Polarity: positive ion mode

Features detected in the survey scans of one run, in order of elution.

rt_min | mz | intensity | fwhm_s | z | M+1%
11.64 | 571.232 | 6.3e1 | 6 | - | -
11.64 | 286.121 | 3.4e1 | 6 | - | -
11.64 | 165.990 | 1.2e1 | 5 | - | -
11.64 | 406.180 | 4.5e1 | 4 | - | -
11.64 | 311.028 | 3.4e1 | 4 | - | -
11.64 | 1083.537 | 3.4e1 | 4 | - | -
11.64 | 511.245 | 3.2e1 | 3 | - | -
11.64 | 799.425 | 2.6e1 | 3 | - | -
11.64 | 309.030 | 2.5e1 | 4 | - | -
11.64 | 263.237 | 2.3e1 | 5 | - | -
11.64 | 1054.575 | 2.0e1 | 5 | - | -
11.64 | 634.229 | 1.9e1 | 4 | - | -
11.64 | 1058.096 | 1.6e1 | 4 | - | -
11.65 | 539.286 | 5.0e1 | 3 | - | -
11.65 | 553.272 | 4.6e1 | 8 | - | -
11.65 | 542.772 | 4.4e1 | 4 | - | -
11.65 | 184.985 | 2.1e1 | 3 | - | -
11.65 | 113.015 | 1.8e1 | 11 | - | -
11.65 | 480.282 | 1.5e1 | 4 | - | -
11.65 | 461.147 | 1.4e1 | 3 | - | -
11.65 | 1167.511 | 1.2e1 | 5 | - | -
11.66 | 243.212 | 5.7e1 | 8 | - | -
11.66 | 573.221 | 2.2e1 | 6 | - | -
11.66 | 584.252 | 1.2e1 | 3 | - | -
11.68 | 143.960 | 2.4e1 | 9 | - | -
11.69 | 139.987 | 4.1e1 | 18 | - | -
11.69 | 115.963 | 2.4e1 | 13 | - | -
11.71 | 598.308 | 3.6e1 | 4 | - | -
11.71 | 128.951 | 2.8e1 | 15 | - | -
11.71 | 653.227 | 2.4e1 | 4 | - | -
11.71 | 130.005 | 1.1e1 | 10 | - | -
11.72 | 580.292 | 3.3e1 | 3 | - | -
11.72 | 504.281 | 1.2e1 | 4 | - | -
11.73 | 111.520 | 3.5e1 | 14 | - | -
11.75 | 113.965 | 4.6e1 | 30 | - | -
11.75 | 158.003 | 2.2e1 | 7 | - | -
11.75 | 139.990 | 4.3e1 | 10 | - | -
11.77 | 350.158 | 1.3e1 | 7 | - | -
11.80 | 478.287 | 3.0e1 | 4 | - | -
11.80 | 113.018 | 2.1e1 | 10 | - | -
11.81 | 471.245 | 3.5e1 | 3 | - | -
11.82 | 110.019 | 3.2e1 | 10 | - | -
11.82 | 504.264 | 2.7e1 | 5 | - | -
11.82 | 130.012 | 1.5e1 | 3 | - | -
11.82 | 117.961 | 1.3e1 | 4 | - | -
11.83 | 1103.061 | 1.4e1 | 4 | 2 | 108
11.84 | 139.988 | 4.9e1 | 8 | - | -
11.84 | 494.310 | 1.2e1 | 4 | - | -
11.86 | 158.960 | 5.6e1 | 8 | - | -
11.86 | 158.006 | 1.9e1 | 6 | - | -
11.88 | 158.963 | 6.4e1 | 19 | - | -
11.88 | 110.019 | 3.3e1 | 4 | - | -
11.88 | 184.982 | 3.0e1 | 6 | - | -
11.89 | 113.963 | 4.1e1 | 3 | - | -
11.90 | 141.965 | 4.3e1 | 5 | - | -
11.91 | 115.966 | 2.4e1 | 20 | - | -
11.91 | 748.539 | 1.7e1 | 3 | - | -
11.91 | 561.176 | 1.5e1 | 5 | - | -
11.91 | 520.333 | 1.5e1 | 5 | - | -
11.91 | 337.266 | 1.4e1 | 4 | - | -
11.92 | 560.187 | 1.6e1 | 6 | - | -
11.93 | 507.267 | 6.8e1 | 8 | 1 | 36
11.93 | 529.250 | 2.5e1 | 6 | - | -
11.93 | 472.243 | 2.2e1 | 7 | - | -
11.93 | 130.969 | 2.1e1 | 5 | - | -
11.93 | 253.045 | 2.1e1 | 5 | - | -
11.93 | 113.015 | 1.9e1 | 4 | - | -
11.93 | 704.510 | 1.7e1 | 2 | - | -
11.93 | 555.400 | 1.2e1 | 4 | - | -
11.94 | 101.072 | 1.2e1 | 5 | - | -
11.95 | 182.970 | 2.6e1 | 5 | - | -
11.95 | 660.485 | 1.9e1 | 6 | - | -
11.95 | 279.238 | 1.2e1 | 4 | - | -
11.96 | 100.008 | 1.2e1 | 5 | - | -
11.97 | 261.218 | 2.6e1 | 4 | - | -
11.97 | 143.960 | 2.4e1 | 4 | - | -
11.97 | 165.987 | 1.9e1 | 6 | - | -
11.97 | 621.406 | 1.1e1 | 6 | - | -
11.98 | 616.461 | 4.7e1 | 5 | - | -
11.99 | 141.963 | 4.7e1 | 8 | - | -
11.99 | 415.213 | 2.5e1 | 3 | - | -
11.99 | 112.515 | 2.3e1 | 18 | - | -
11.99 | 371.276 | 1.9e1 | 5 | - | -
12.00 | 111.521 | 3.1e1 | 5 | - | -
12.00 | 586.454 | 1.3e1 | 10 | - | -
12.01 | 577.386 | 2.4e1 | 5 | - | -
12.02 | 140.998 | 1.9e1 | 6 | - | -
12.02 | 503.348 | 1.4e1 | 4 | - | -
12.02 | 572.435 | 6.4e1 | 2 | 1 | 39
12.02 | 128.951 | 2.3e1 | 16 | - | -
12.03 | 511.382 | 2.9e1 | 6 | - | -
12.04 | 467.364 | 5.4e1 | 6 | - | -
12.04 | 433.229 | 4.4e1 | 4 | - | -
12.04 | 533.365 | 3.9e1 | 5 | - | -
12.04 | 381.335 | 3.0e1 | 4 | - | -
12.04 | 113.018 | 1.7e1 | 7 | - | -
12.05 | 490.343 | 2.8e1 | 2 | - | -
12.06 | 158.963 | 5.9e1 | 12 | - | -
12.06 | 441.356 | 5.3e1 | 4 | - | -
12.06 | 512.402 | 4.1e1 | 5 | - | -
